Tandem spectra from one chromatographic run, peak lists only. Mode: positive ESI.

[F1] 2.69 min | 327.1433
peaks = [(161.0972,9),(168.0158,9),(199.0498,11),(233.0372,10),(277.0437,10),(294.3125,9),(307.1183,11),(312.1209,10),(319.0934,9),(327.1416,100)]

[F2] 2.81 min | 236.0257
peaks = [(118.0638,16),(130.0405,14),(139.0288,9),(147.0644,8),(154.0418,21),(182.0352,28),(200.0041,8),(218.0127,44),(220.0102,21),(236.0226,100)]

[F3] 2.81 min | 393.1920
peaks = [(150.0563,19),(178.0419,9),(209.1097,11),(219.0733,9),(224.0877,18),(247.1254,10),(265.1166,9),(270.1333,27),(363.6689,11),(393.1876,100)]

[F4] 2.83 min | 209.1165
peaks = [(130.1194,12),(141.0011,6),(151.0692,7),(161.8760,6),(170.0443,6),(177.0366,6),(187.0685,6),(191.0557,6),(191.1045,9),(209.1134,100)]

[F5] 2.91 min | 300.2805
peaks = [(165.0737,8),(169.1202,12),(171.1232,8),(179.0257,9),(179.1083,9),(180.0765,13),(208.0963,9),(211.0353,9),(248.0653,9),(300.2766,100)]

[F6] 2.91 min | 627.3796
peaks = [(161.0584,36),(178.1223,100),(179.1249,51),(338.1376,14),(404.2538,26),(497.2627,42),(497.3716,14),(610.3505,34),(611.3550,20),(627.3714,29)]

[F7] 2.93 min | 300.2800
peaks = [(140.1418,18),(154.0840,13),(159.0773,21),(159.1175,16),(190.0555,12),(223.1065,13),(271.1649,12),(281.1463,15),(298.2370,19),(300.2757,100)]

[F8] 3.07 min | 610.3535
peaks = [(121.0634,13),(161.0597,22),(164.1069,94),(196.1319,18),(370.1600,20),(404.2533,14),(483.2499,75),(484.2533,23),(596.3314,100),(597.3319,36)]

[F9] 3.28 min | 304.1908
peaks = [(141.0649,3),(142.0880,3),(195.1044,3),(195.1823,3),(215.0237,3),(224.0679,3),(295.1391,3),(302.1683,12),(302.2109,4),(304.1865,100)]

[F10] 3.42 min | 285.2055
peaks = [(147.1187,7),(204.0111,8),(213.1389,8),(229.0469,7),(235.1320,18),(246.1171,8),(246.9882,7),(249.1072,14),(253.1413,9),(285.2024,100)]

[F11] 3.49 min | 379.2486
peaks = [(105.0709,2),(129.0722,2),(245.1741,2),(250.1290,2),(289.1756,2),(299.1429,2),(307.1650,2),(368.1761,2),(377.2267,12),(379.2454,100)]

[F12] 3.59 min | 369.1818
peaks = [(134.0971,6),(136.1028,6),(218.1139,7),(231.0514,6),(280.9032,6),(315.1888,10),(333.2015,100),(333.2493,6),(334.2090,23),(335.2081,7)]

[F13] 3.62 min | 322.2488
peaks = [(95.0906,42),(132.0948,45),(135.0830,51),(177.0552,41),(189.0583,53),(210.1486,69),(258.1898,51),(275.2029,100),(276.2016,54),(303.2271,44)]

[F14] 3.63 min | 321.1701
peaks = [(149.0940,4),(162.9730,3),(240.9855,2),(245.0783,11),(273.1822,3),(275.1999,9),(276.2108,3),(319.1879,5),(319.2186,3),(321.1657,100)]

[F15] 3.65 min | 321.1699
peaks = [(149.1048,7),(162.9743,6),(178.1213,6),(209.1523,6),(233.0764,6),(245.0773,28),(246.0766,7),(275.1978,10),(301.2946,7),(321.1663,100)]

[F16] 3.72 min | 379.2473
peaks = [(143.0674,9),(145.0717,12),(166.1405,9),(231.1363,11),(276.1933,9),(349.1362,10),(362.1903,8),(374.0738,8),(377.2259,14),(379.2469,100)]

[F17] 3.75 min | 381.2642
peaks = [(200.1071,20),(201.1700,24),(281.1636,23),(289.2302,20),(299.1640,23),(318.0883,26),(318.2374,22),(326.6610,22),(332.2315,21),(379.2455,100)]

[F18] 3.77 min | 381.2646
peaks = [(107.9693,16),(187.1122,15),(237.0865,18),(267.0775,15),(316.1989,21),(356.2751,21),(363.1755,17),(364.1813,15),(366.2581,15),(379.2452,100)]

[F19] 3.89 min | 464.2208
peaks = [(164.0662,3),(294.1143,4),(301.1221,3),(312.8419,3),(336.0899,3),(390.0027,3),(407.2437,3),(421.9989,3),(450.6858,3),(464.2170,100)]

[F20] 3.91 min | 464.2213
peaks = [(217.1068,3),(251.1122,2),(278.0881,3),(327.9245,3),(337.1027,3),(370.0040,2),(423.9597,2),(446.8154,3),(447.8215,2),(464.2158,100)]

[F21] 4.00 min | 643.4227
peaks = [(121.1108,9),(310.2271,10),(313.1732,9),(333.0335,9),(333.2024,100),(334.2038,39),(335.1842,19),(335.2086,17),(485.9773,10),(570.3753,10)]

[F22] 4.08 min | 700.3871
peaks = [(278.0747,5),(286.1772,47),(287.1845,9),(287.2260,5),(437.1928,100),(437.2921,5),(438.1969,34),(439.1969,6),(440.2070,4),(541.0810,4)]

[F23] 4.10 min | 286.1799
peaks = [(106.0823,7),(135.1106,5),(167.1370,5),(173.9859,5),(183.0963,5),(201.0200,6),(227.1949,6),(267.9528,6),(284.1512,5),(286.1767,100)]

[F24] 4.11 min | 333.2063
peaks = [(123.0789,6),(177.0975,11),(179.1082,8),(179.9562,6),(217.0744,7),(255.1716,7),(263.0785,6),(310.6806,7),(331.1897,7),(333.2031,100)]

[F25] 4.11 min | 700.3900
peaks = [(126.0644,4),(226.9592,5),(286.1761,44),(287.1769,13),(288.1857,8),(363.1554,4),(437.1916,100),(438.1943,31),(439.1997,10),(586.7708,4)]

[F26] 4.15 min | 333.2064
peaks = [(117.0798,10),(195.0965,7),(198.9349,7),(199.1258,7),(235.1814,9),(279.9070,7),(285.1290,7),(308.1012,7),(331.1880,26),(333.2047,100)]

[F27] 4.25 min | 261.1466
peaks = [(119.0823,61),(145.0653,71),(145.0979,84),(147.1163,74),(149.0957,49),(170.1224,100),(173.0972,50),(191.1041,61),(237.9638,65),(251.0965,50)]

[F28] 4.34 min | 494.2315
peaks = [(236.8998,4),(263.1404,4),(361.2516,4),(387.1706,4),(414.9033,5),(446.2189,4),(475.2658,4),(475.3309,4),(492.2121,18),(494.2263,100)]

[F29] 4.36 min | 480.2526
peaks = [(235.1508,4),(328.6931,4),(345.1240,4),(362.0275,6),(369.2049,4),(381.1320,5),(400.8333,6),(477.2204,4),(478.2282,9),(480.2490,100)]

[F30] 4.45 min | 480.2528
peaks = [(176.0714,1),(309.3071,1),(371.2033,1),(373.2615,1),(422.2402,1),(444.2697,1),(444.9326,1),(446.2537,1),(478.2359,7),(480.2479,100)]

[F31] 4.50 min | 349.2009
peaks = [(107.0818,7),(279.1013,10),(291.9101,8),(301.1049,7),(305.0761,7),(315.1398,9),(332.1549,7),(336.1642,8),(347.1749,7),(349.1980,100)]

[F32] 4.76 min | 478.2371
peaks = [(203.0601,8),(263.1370,7),(276.1105,7),(284.1652,9),(312.1211,7),(398.9725,8),(408.8523,9),(448.7659,7),(476.2106,12),(478.2316,100)]

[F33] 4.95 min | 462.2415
peaks = [(124.1237,5),(172.1170,6),(211.2036,7),(285.2390,10),(303.2577,7),(397.1663,6),(418.0230,7),(428.9957,6),(446.7240,6),(462.2369,100)]

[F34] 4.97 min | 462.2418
peaks = [(172.0749,2),(208.0105,2),(211.1395,2),(238.1388,2),(303.2514,2),(325.1768,2),(383.1548,2),(460.2454,2),(460.3260,2),(462.2362,100)]

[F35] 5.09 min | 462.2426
peaks = [(426.2593,1),(462.2380,100)]

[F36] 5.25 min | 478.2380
peaks = [(166.0011,1),(390.8606,1),(476.2749,1),(478.2335,100)]

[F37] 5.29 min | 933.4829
peaks = [(478.2317,100),(479.2358,26),(480.2289,42),(481.2315,7)]

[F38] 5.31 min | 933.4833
peaks = [(478.2322,100),(479.2358,26),(480.2312,24),(481.2339,5)]

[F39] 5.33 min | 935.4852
peaks = [(478.2332,100),(479.2365,30),(480.2308,36),(481.2318,9)]

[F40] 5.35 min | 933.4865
peaks = [(478.2319,100),(479.2350,30),(480.2303,33),(481.2310,7)]

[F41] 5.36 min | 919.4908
peaks = [(458.2471,6),(462.2357,100),(463.2414,29),(463.3145,7),(464.2354,39),(465.2387,7),(478.2303,94),(479.2367,29),(480.2289,39),(481.2322,10)]

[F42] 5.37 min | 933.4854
peaks = [(478.2331,100),(479.2357,19),(480.2307,31),(481.2325,7)]

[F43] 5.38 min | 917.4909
peaks = [(426.2352,9),(456.2541,9),(458.2485,14),(462.2384,100),(463.2418,37),(464.2366,26),(478.2323,96),(479.2370,34),(480.2292,34),(481.2271,17)]

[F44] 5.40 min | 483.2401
peaks = [(479.2365,4),(480.2302,100),(481.2322,69)]

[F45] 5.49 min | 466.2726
peaks = [(134.9398,5),(152.9476,5),(162.0663,5),(201.1079,5),(354.7593,5),(403.1497,5),(462.2310,5),(463.2384,16),(464.2353,32),(466.2701,100)]

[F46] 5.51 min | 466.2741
peaks = [(281.9152,3),(312.8566,4),(362.1980,3),(366.2425,3),(387.4488,3),(395.0270,3),(432.2954,3),(463.2477,5),(464.2320,10),(466.2689,100)]

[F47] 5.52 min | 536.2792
peaks = [(91.0625,8),(253.0719,7),(280.1602,7),(283.8836,8),(317.2159,7),(409.2108,7),(472.3046,7),(495.5721,6),(534.2557,12),(536.2728,100)]

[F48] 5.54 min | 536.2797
peaks = [(179.0766,2),(215.1729,2),(266.0573,2),(282.9955,2),(349.1399,2),(466.2669,3),(500.2996,3),(533.3165,2),(534.2562,5),(536.2740,100)]

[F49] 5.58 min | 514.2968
peaks = [(164.0667,16),(183.0208,19),(218.0556,22),(233.1881,15),(450.2416,100),(451.2469,24),(452.2377,17),(453.2427,19),(482.2616,32),(483.2693,12)]

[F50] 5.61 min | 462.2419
peaks = [(267.1455,11),(381.6638,11),(414.9025,11),(418.3841,11),(427.2278,15),(446.5292,11),(460.1573,11),(460.2117,24),(460.2427,11),(462.2395,100)]

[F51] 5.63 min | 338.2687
peaks = [(149.0953,8),(159.1253,7),(161.0972,9),(208.9617,7),(232.0024,8),(259.2802,7),(291.2136,8),(301.0947,8),(319.2183,8),(338.2669,100)]

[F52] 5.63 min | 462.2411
peaks = [(95.0849,88),(202.0431,88),(220.0494,98),(256.2254,88),(273.1748,88),(314.8697,83),(337.1687,100),(366.4333,90),(390.1799,92),(397.0704,85)]

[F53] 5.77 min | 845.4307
peaks = [(603.3594,7),(633.3281,10),(665.3571,41),(666.3636,19),(681.3563,9),(725.3779,16),(726.3851,11),(785.3983,9),(786.4044,7),(845.4199,100)]

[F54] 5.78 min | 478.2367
peaks = [(138.0531,4),(150.9895,4),(287.1419,4),(335.0741,4),(350.1592,4),(406.4248,4),(427.3967,3),(452.0390,4),(476.2186,8),(478.2320,100)]

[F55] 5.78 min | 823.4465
peaks = [(178.0297,48),(288.1106,24),(290.1236,34),(557.3010,26),(611.3491,73),(612.3518,32),(643.3801,81),(644.3795,43),(703.3965,100),(704.4015,51)]

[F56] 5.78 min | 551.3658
peaks = [(175.1957,10),(263.1311,31),(281.1407,52),(295.1584,22),(299.1540,20),(313.1653,39),(314.1670,18),(345.2049,10),(434.3746,10),(551.3607,100)]

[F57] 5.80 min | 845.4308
peaks = [(603.3625,12),(633.3342,15),(634.3342,8),(665.3574,44),(666.3630,11),(681.3604,10),(725.3787,15),(726.3793,11),(785.3991,10),(845.4218,100)]

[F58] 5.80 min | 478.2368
peaks = [(169.0467,5),(184.9865,3),(223.1276,4),(225.0224,4),(242.2877,5),(307.2001,3),(316.2307,3),(453.2798,3),(476.2136,7),(478.2317,100)]

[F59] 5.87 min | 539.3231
peaks = [(163.1576,4),(240.0378,5),(334.8960,4),(454.9174,4),(478.3340,4),(507.4980,4),(536.2741,12),(537.2746,10),(537.3341,8),(539.3184,100)]

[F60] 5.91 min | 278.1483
peaks = [(110.0119,24),(131.0058,100),(156.0317,42),(191.0231,38),(203.0233,22),(232.1258,24),(239.0890,22),(256.0854,23),(269.1382,43),(275.0467,24)]

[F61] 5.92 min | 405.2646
peaks = [(227.0245,6),(239.2429,8),(241.2420,7),(258.9247,8),(278.1419,11),(290.9218,6),(293.1326,7),(341.1900,7),(342.9128,7),(405.2605,100)]

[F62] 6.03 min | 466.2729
peaks = [(295.1118,9),(303.1667,11),(306.1265,10),(312.0012,11),(359.0716,9),(363.8507,9),(394.6742,12),(438.1866,12),(463.2494,12),(466.2670,100)]

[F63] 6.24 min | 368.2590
peaks = [(111.1149,3),(148.1153,3),(220.9246,3),(291.1870,3),(328.2245,4),(345.2136,5),(346.2271,6),(349.2135,5),(366.1369,3),(368.2550,100)]

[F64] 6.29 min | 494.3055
peaks = [(164.0774,42),(232.2387,46),(242.0536,53),(262.2464,40),(288.9220,100),(313.2717,57),(401.1732,73),(419.1778,46),(491.2805,49),(492.2499,99)]

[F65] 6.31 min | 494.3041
peaks = [(182.0335,3),(224.0413,3),(239.2369,6),(288.9169,3),(313.2672,6),(331.2812,4),(401.1618,2),(491.2781,3),(492.2646,6),(494.2990,100)]

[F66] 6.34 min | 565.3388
peaks = [(211.1423,7),(281.1500,8),(291.2610,8),(378.8192,9),(425.7073,8),(480.4208,8),(528.5070,8),(546.7721,8),(547.2842,8),(565.3331,100)]

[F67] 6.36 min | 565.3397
peaks = [(124.9898,8),(181.1251,8),(269.0849,8),(362.9336,7),(423.2595,9),(463.7725,7),(485.5079,7),(501.1209,7),(562.3021,8),(565.3324,100)]

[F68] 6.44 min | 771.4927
peaks = [(142.9341,12),(148.0352,9),(177.0554,9),(276.0841,12),(371.1577,10),(490.2311,13),(516.3344,11),(565.2867,10),(750.4047,9),(771.4860,100)]

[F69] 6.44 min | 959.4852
peaks = [(490.2328,100),(491.2366,24),(492.2299,38),(493.2328,10)]

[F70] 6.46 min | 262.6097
peaks = [(147.1114,39),(173.0290,44),(196.0480,46),(197.0470,41),(239.0886,39),(246.0756,64),(247.0704,100),(256.1009,43),(256.9871,42),(259.0492,44)]

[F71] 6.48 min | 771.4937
peaks = [(226.9523,94),(283.1259,81),(337.2016,77),(553.2183,84),(582.2819,79),(601.2264,90),(641.2292,76),(689.3803,81),(723.8730,100),(735.6531,79)]

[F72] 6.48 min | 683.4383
peaks = [(226.9442,8),(261.1615,7),(335.2673,7),(545.2701,7),(563.0927,7),(591.5444,7),(594.2729,7),(640.7556,8),(667.3344,7),(683.4318,100)]

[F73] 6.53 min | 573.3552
peaks = [(273.1668,9),(275.1378,9),(279.1922,100),(280.1951,15),(317.1450,11),(440.1647,10),(535.1405,9),(564.8661,8),(570.3006,10),(573.3495,18)]

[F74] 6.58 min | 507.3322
peaks = [(191.0424,5),(219.9080,6),(235.1387,5),(240.1150,5),(256.8920,6),(317.1166,6),(351.2146,5),(413.7366,5),(438.2625,5),(507.3289,100)]

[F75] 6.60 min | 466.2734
peaks = [(194.0832,3),(213.0301,4),(230.0587,6),(418.2466,3),(436.2264,10),(437.2266,5),(438.2252,4),(463.3014,23),(464.3040,15),(466.2701,100)]

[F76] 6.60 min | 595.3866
peaks = [(106.0711,3),(155.0743,3),(185.0788,3),(269.1081,3),(364.8430,3),(419.4741,4),(509.2750,4),(510.2755,3),(553.7997,3),(595.3814,100)]

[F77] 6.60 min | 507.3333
peaks = [(127.0387,6),(335.1476,4),(413.6881,4),(417.7461,4),(421.2164,6),(443.2390,5),(483.9311,6),(497.7722,4),(504.7548,4),(507.3268,100)]

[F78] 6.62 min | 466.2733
peaks = [(177.0501,3),(213.0335,3),(230.0579,5),(358.2733,2),(436.2216,12),(437.2307,3),(438.2188,4),(463.3023,33),(464.3054,19),(466.2697,100)]

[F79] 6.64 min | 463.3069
peaks = [(156.0738,5),(176.1167,3),(195.0493,3),(215.0972,3),(221.7951,3),(340.8594,3),(363.1912,3),(377.1924,5),(378.1942,4),(463.3017,100)]

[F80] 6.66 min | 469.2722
peaks = [(177.0517,25),(178.0600,10),(185.0372,10),(213.0308,26),(215.0280,21),(230.0548,32),(436.2282,33),(437.2242,18),(466.2686,100),(467.2713,56)]

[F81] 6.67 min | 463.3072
peaks = [(111.0427,1),(171.0599,1),(186.0776,1),(219.1010,1),(287.1288,1),(337.1602,1),(377.1980,3),(433.1998,1),(450.4288,1),(463.3029,100)]

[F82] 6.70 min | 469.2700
peaks = [(177.0535,21),(194.0792,14),(213.0315,23),(232.0496,12),(436.2250,32),(437.2205,13),(438.2204,38),(466.2687,100),(467.2725,51),(469.2702,17)]

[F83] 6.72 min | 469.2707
peaks = [(213.0262,15),(215.0294,18),(230.0532,19),(320.1433,11),(433.2806,11),(436.2249,24),(437.2316,19),(466.2692,100),(467.2707,48),(469.2682,20)]

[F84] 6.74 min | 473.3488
peaks = [(216.0261,6),(232.0543,10),(240.2411,6),(273.1419,6),(304.0651,6),(354.1482,6),(438.2218,11),(439.2299,11),(444.7229,6),(473.3423,100)]

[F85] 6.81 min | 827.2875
peaks = [(489.1542,17),(491.1442,18),(707.2377,48),(708.2483,20),(709.2295,27),(735.2296,100),(736.2363,52),(737.2260,53),(738.2287,23),(827.2768,54)]

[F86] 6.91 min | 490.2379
peaks = [(206.1173,6),(215.0267,6),(217.1684,8),(226.9612,6),(382.8275,6),(402.1707,6),(433.2594,7),(443.3723,6),(484.1710,6),(490.2328,100)]

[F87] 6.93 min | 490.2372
peaks = [(288.9194,4),(319.1890,5),(383.1464,6),(392.1198,4),(415.1860,5),(465.1594,5),(481.2057,4),(487.3824,5),(488.3486,6),(490.2308,100)]

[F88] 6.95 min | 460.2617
peaks = [(315.1777,11),(325.0904,10),(336.2152,10),(352.1394,10),(390.1913,10),(417.6801,10),(421.1529,10),(433.1972,15),(452.2842,11),(460.2564,100)]

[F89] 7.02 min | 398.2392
peaks = [(222.0901,6),(236.1046,9),(263.1335,9),(288.1811,9),(306.1846,22),(307.1847,8),(324.1995,20),(380.2234,24),(381.2322,16),(398.2336,100)]

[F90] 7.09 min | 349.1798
peaks = [(249.1723,6),(254.1276,6),(257.1443,9),(270.3163,16),(283.1432,6),(295.0922,5),(323.1422,5),(332.1993,5),(347.1630,6),(349.1757,100)]

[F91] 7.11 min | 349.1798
peaks = [(157.9702,6),(193.9501,6),(213.1342,6),(220.9392,8),(237.0347,6),(251.1631,6),(329.2058,6),(330.9269,7),(331.0139,6),(349.1762,100)]

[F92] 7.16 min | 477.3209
peaks = [(140.9612,8),(156.0710,9),(175.1591,7),(307.1481,9),(422.2449,10),(428.1794,8),(443.3394,10),(464.3303,9),(475.3611,8),(477.3174,100)]

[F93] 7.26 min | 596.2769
peaks = [(107.0475,6),(145.0636,8),(219.1375,100),(220.1419,23),(293.1039,6),(441.1619,8),(442.1563,6),(511.2344,8),(529.2466,7),(589.2133,9)]

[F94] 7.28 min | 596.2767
peaks = [(133.0661,8),(145.0641,7),(201.1291,5),(219.1373,100),(220.1395,20),(293.1021,6),(423.1463,6),(441.1605,7),(511.2346,5),(589.2159,15)]

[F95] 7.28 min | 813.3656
peaks = [(211.0336,100),(212.0372,9),(219.1405,6),(281.1096,13),(304.1420,5),(426.1517,6),(429.1641,92),(430.1686,28),(430.2180,5),(481.2625,5)]

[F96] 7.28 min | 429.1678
peaks = [(197.0208,8),(211.0327,100),(212.0361,13),(219.1368,8),(281.1121,10),(395.3706,6),(399.1758,9),(402.1765,7),(413.3811,6),(429.1649,35)]

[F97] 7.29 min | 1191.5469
peaks = [(211.0332,66),(423.1467,14),(429.1648,100),(430.1738,21),(511.2387,20),(529.2466,31),(641.2757,17),(807.3429,48),(808.3436,30),(813.3580,39)]

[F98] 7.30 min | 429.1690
peaks = [(183.1128,4),(211.0332,100),(212.0384,9),(281.1110,15),(299.1244,5),(395.3673,7),(399.1746,8),(401.1607,7),(413.3751,5),(429.1635,17)]

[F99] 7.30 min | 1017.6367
peaks = [(241.1216,9),(407.1796,13),(408.1912,8),(631.4161,4),(632.4368,4),(633.4335,100),(634.4343,37),(635.4376,12),(636.4305,5)]

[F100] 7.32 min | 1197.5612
peaks = [(211.0324,74),(212.0343,27),(402.7462,10),(429.1634,100),(430.1704,28),(431.1729,16),(538.2476,10),(813.3612,52),(814.3594,24),(815.3640,14)]

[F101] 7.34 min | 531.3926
peaks = [(217.8965,6),(219.1330,6),(229.0801,6),(255.1751,7),(315.0886,6),(354.1445,6),(432.3446,6),(526.3772,7),(529.1755,6),(531.3851,100)]

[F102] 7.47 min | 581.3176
peaks = [(421.2369,7),(422.2409,3),(476.2539,3),(479.2411,3),(493.2597,5),(494.2648,10),(508.2802,3),(553.2779,10),(554.2815,3),(581.3124,100)]

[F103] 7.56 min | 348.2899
peaks = [(144.9877,7),(173.0240,6),(219.9669,6),(225.0614,8),(314.6862,6),(317.1838,7),(318.2054,8),(334.6738,8),(335.6550,7),(348.2865,100)]

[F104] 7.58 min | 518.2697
peaks = [(111.0455,4),(189.1132,3),(219.1382,4),(226.9464,4),(241.1120,6),(357.8737,4),(417.1562,4),(516.3342,7),(516.4428,4),(518.2621,100)]

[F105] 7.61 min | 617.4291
peaks = [(119.0825,7),(139.0772,7),(169.0935,7),(272.0808,10),(322.2624,9),(469.8319,10),(511.3673,7),(557.7457,8),(568.2436,8),(617.4213,100)]

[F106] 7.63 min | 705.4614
peaks = [(158.9613,10),(165.1286,7),(226.9469,7),(276.1633,7),(326.1324,7),(453.7929,9),(637.0682,8),(701.3730,8),(703.3861,8),(705.4550,100)]

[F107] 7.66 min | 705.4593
peaks = [(148.1079,7),(158.9622,7),(235.1294,9),(421.0066,8),(430.9142,11),(498.8915,7),(502.8782,8),(583.2817,8),(654.8282,10),(705.4553,100)]

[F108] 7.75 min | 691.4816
peaks = [(225.1420,9),(226.9465,14),(230.9305,9),(334.1860,8),(394.8566,8),(424.8990,9),(616.8014,10),(688.7693,8),(689.4328,8),(691.4740,100)]

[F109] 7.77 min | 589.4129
peaks = [(234.0444,1),(279.1949,6),(333.2022,11),(334.2050,2),(379.0061,1),(418.0307,1),(459.3221,1),(555.5062,2),(587.3959,3),(589.4078,100)]

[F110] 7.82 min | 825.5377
peaks = [(127.0383,7),(138.0904,7),(224.2347,8),(243.0842,7),(303.1215,8),(497.2961,7),(498.3102,14),(569.2948,7),(823.4802,27),(825.5261,100)]

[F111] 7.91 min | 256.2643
peaks = [(102.0936,5),(113.0345,7),(123.8379,6),(151.1098,5),(167.9131,5),(178.9961,5),(189.1547,5),(206.1208,5),(226.9499,4),(256.2632,100)]

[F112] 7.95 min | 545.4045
peaks = [(107.0881,7),(145.0788,7),(270.9787,7),(275.2023,9),(351.1957,7),(413.3155,8),(418.2178,8),(498.4915,10),(519.0106,7),(545.3995,100)]

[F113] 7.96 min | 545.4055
peaks = [(109.0994,3),(157.0871,3),(275.2009,6),(361.2778,3),(399.6963,3),(470.2025,3),(507.5484,3),(528.3427,3),(543.3015,3),(545.3995,100)]

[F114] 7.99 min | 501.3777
peaks = [(158.9598,7),(173.0948,6),(181.1306,8),(208.2002,6),(245.8326,6),(299.1642,5),(392.2707,6),(456.2260,8),(480.7662,6),(501.3742,100)]

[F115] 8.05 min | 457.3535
peaks = [(205.1986,1),(245.2276,1),(252.1166,1),(257.2015,2),(261.1357,1),(281.9186,1),(285.1425,1),(326.2980,1),(386.9319,1),(457.3491,100)]

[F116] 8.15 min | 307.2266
peaks = [(158.9924,42),(264.1357,37),(268.8403,44),(289.1863,39),(305.1720,100)]

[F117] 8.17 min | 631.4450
peaks = [(230.0693,2),(335.1275,1),(430.9094,2),(467.3670,1),(485.3872,3),(486.3722,2),(525.3773,1),(526.3763,1),(629.3906,1),(631.4381,100)]

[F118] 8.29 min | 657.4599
peaks = [(152.9870,2),(179.0686,2),(211.1484,2),(226.9544,4),(315.8560,2),(429.8119,2),(551.3924,3),(576.4188,2),(601.4466,3),(657.4539,100)]

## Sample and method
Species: Cyanobacteria
Instrument: maXis
Study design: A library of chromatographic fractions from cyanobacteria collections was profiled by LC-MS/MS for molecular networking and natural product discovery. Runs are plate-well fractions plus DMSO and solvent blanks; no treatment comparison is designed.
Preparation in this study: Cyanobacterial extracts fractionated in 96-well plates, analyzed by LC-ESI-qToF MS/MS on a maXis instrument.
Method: LC-ESI-qToF MS/MS, maXis
Data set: Cyanobacteria
MassIVE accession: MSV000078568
